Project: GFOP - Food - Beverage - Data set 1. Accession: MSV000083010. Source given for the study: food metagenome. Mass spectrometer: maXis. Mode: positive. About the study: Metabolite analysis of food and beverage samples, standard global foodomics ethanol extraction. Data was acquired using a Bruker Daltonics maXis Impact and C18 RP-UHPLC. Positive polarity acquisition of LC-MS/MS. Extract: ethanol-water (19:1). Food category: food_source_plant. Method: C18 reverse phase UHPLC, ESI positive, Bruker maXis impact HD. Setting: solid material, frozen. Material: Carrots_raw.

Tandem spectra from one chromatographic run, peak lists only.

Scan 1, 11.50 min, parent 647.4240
mz,intensity
87.0435,17
380.2474,13
389.2524,19
394.2560,10
409.2670,13
414.2592,10
447.2965,29
467.3087,15
505.3392,21
563.3812,15
621.4143,9
632.0865,10
632.4254,11
645.5178,9
645.5465,12
647.4194,100

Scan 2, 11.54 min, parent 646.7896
mz,intensity
117.0915,65
438.2874,64
505.3324,100
632.4211,78

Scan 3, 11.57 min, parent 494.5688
mz,intensity
492.3052,3
492.5520,14
494.5671,100

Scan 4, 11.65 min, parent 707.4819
mz,intensity
90.9769,3
337.2743,4
559.4803,5
639.4962,100
640.5034,46
641.5062,11
705.7974,4

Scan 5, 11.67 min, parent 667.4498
mz,intensity
157.1263,3
365.1105,2
380.2413,3
409.2632,3
423.2635,4
438.2995,3
447.2990,4
467.3068,4
467.8059,3
475.2863,3
481.3038,3
505.3287,2
525.8549,3
533.3289,3
568.3715,3
649.4189,3
651.4309,4
667.4510,100

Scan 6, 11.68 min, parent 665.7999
mz,intensity
117.0946,64
351.2180,53
365.1069,42
409.2666,55
409.7751,47
423.2641,42
438.7931,59
447.2901,67
452.2809,72
475.2910,46
505.3410,51
549.4786,43
621.4199,45
651.4341,100
651.7566,83
652.1014,60

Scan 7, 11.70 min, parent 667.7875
mz,intensity
117.0912,3
365.1026,2
380.7482,3
409.2700,3
423.7741,3
438.2898,4
447.2973,4
467.3088,2
481.3073,2
496.3281,4
505.3374,4
525.3475,2
533.3317,2
591.3748,3
601.4789,3
621.4247,2
651.4405,4
667.7891,100

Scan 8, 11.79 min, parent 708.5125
mz,intensity
439.2027,10
440.2079,2
495.2655,65
496.2696,23
497.2724,4
551.3295,100
552.3329,36
553.3407,5
607.3932,96
608.3127,2
608.3934,49
609.3984,10
663.3210,2
663.4534,97
664.4573,42
665.4635,12
705.4553,3
708.5125,3

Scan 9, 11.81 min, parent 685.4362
mz,intensity
609.4011,1
685.4366,100

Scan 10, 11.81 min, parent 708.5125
mz,intensity
383.1473,2
439.2061,11
440.2073,4
495.2657,66
496.2697,21
497.2736,5
551.3287,97
552.3316,33
553.3358,7
607.2924,3
607.3922,100
608.3941,51
609.3979,10
610.4152,1
663.4556,93
664.4574,47
665.4580,9
708.5103,3

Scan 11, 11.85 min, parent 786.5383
mz,intensity
123.0905,6
124.0875,100
125.0856,26
126.0843,6
198.9734,17
495.2791,6
551.3256,8
607.3813,8
663.4596,6
783.4298,6
784.5499,5

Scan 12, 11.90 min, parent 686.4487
mz,intensity
87.0452,2
365.1025,2
409.2682,3
423.2612,2
452.2836,6
467.3244,3
475.2863,3
510.3347,4
533.3350,3
649.4138,2
670.7823,4
671.1211,7
683.4344,3
684.4479,3
686.4485,100

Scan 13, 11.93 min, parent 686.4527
mz,intensity
417.2423,3
423.2696,5
438.2849,3
452.2846,4
475.2938,4
510.3170,3
591.3696,5
649.4142,3
670.7769,4
671.1236,6
671.4537,3
686.4477,100

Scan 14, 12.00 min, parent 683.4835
mz,intensity
90.9777,3
157.1044,2
301.2054,1
325.2125,2
380.2418,1
409.2665,2
438.7918,3
447.2941,3
467.3051,2
467.8226,1
505.3326,2
525.8600,2
615.4973,100
616.4997,48
617.5063,8
618.4916,1
679.4667,1
680.4459,1

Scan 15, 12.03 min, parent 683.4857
mz,intensity
90.9782,7
389.2446,2
409.2689,2
438.2910,2
447.2922,3
467.3114,2
467.8138,3
496.3346,3
563.3863,2
612.4152,2
615.4960,100
616.4995,42
617.5023,8
679.4746,2
680.4614,2

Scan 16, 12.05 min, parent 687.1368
mz,intensity
87.0462,3
380.7460,3
389.2511,6
409.2654,3
409.7720,5
438.7864,5
447.2930,5
467.8046,3
496.8265,3
505.3373,4
563.3738,3
615.4985,4
616.4984,10
617.5000,3
670.7916,3
679.4624,3
685.4346,8
687.1368,100

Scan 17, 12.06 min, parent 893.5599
mz,intensity
539.1527,2
539.2413,100
540.2447,42
541.2490,7
542.2305,2
555.2376,1
570.2582,2
583.2376,5
584.2383,1
614.2503,6
615.2589,34
616.2617,12
617.2582,3
893.5552,46

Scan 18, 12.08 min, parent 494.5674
mz,intensity
492.5493,13
494.5666,100

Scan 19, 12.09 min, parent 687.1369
mz,intensity
380.2482,3
409.2685,3
409.7714,4
438.2894,5
447.2905,4
467.3111,6
467.8091,3
525.3570,3
615.4979,34
616.4988,39
617.5030,12
680.4655,3
685.4346,7
687.1381,100

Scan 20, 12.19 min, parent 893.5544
mz,intensity
538.2356,2
539.2422,100
540.2443,37
541.2464,7
542.2341,1
570.2592,1
583.2354,4
584.2372,2
614.2504,4
615.2579,28
616.2597,10
617.2599,2
893.5554,38

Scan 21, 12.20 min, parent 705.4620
mz,intensity
148.9971,5
394.2418,5
417.2505,4
423.2635,10
452.2877,8
533.3283,6
559.4724,5
581.4653,5
591.3694,6
649.4130,6
690.4637,9
690.8108,4
705.4634,100

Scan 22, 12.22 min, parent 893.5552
mz,intensity
538.2321,3
539.2425,100
540.2444,35
541.2497,7
542.2378,1
570.2535,1
583.2313,3
584.2338,1
614.2493,4
615.2592,24
616.2632,8
617.2664,2
893.5558,35

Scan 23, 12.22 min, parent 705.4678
mz,intensity
87.0455,7
148.9963,12
417.2504,17
475.2910,9
481.3098,11
510.3250,22
581.4446,7
591.3781,16
649.4110,10
686.7917,8
690.1337,11
690.4670,11
705.4659,100

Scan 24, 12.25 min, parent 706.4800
mz,intensity
148.9975,9
438.2888,13
447.2959,5
452.7842,4
481.0534,4
481.3062,4
581.4495,7
690.1196,5
706.4797,100

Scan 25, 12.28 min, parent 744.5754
mz,intensity
148.9965,10
465.2339,2
467.2549,1
597.4952,2
598.4856,2
603.5390,1
617.4500,1
619.4691,6
620.4728,3
637.4741,1
676.5856,100
677.5891,48
678.5906,10
679.5912,2
698.5700,4
699.5701,2
741.4470,6
742.4502,2

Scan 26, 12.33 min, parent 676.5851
mz,intensity
447.3633,7
676.5846,100

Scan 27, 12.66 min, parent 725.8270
mz,intensity
148.9996,12
438.7812,6
553.8633,6
597.4735,8
661.5433,8
685.4376,7
686.4480,7
723.4937,10
725.8275,100

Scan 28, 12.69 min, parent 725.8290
mz,intensity
148.9980,12
447.2938,5
496.3376,4
583.3730,5
597.4931,6
598.5018,4
600.4996,5
723.4882,4
725.8296,100

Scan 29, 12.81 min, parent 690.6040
mz,intensity
571.4739,5
593.4574,5
619.5145,5
687.1436,10
687.4718,5
687.5560,7
690.6003,100

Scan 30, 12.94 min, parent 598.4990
mz,intensity
95.0852,3
109.1016,4
119.0852,4
126.1264,15
133.1004,4
145.1025,4
147.1175,8
159.1180,6
161.1353,3
168.1389,5
171.1131,4
189.1634,17
246.2213,100
247.2236,23
365.1025,5
539.4630,4
580.4838,4
598.5000,20
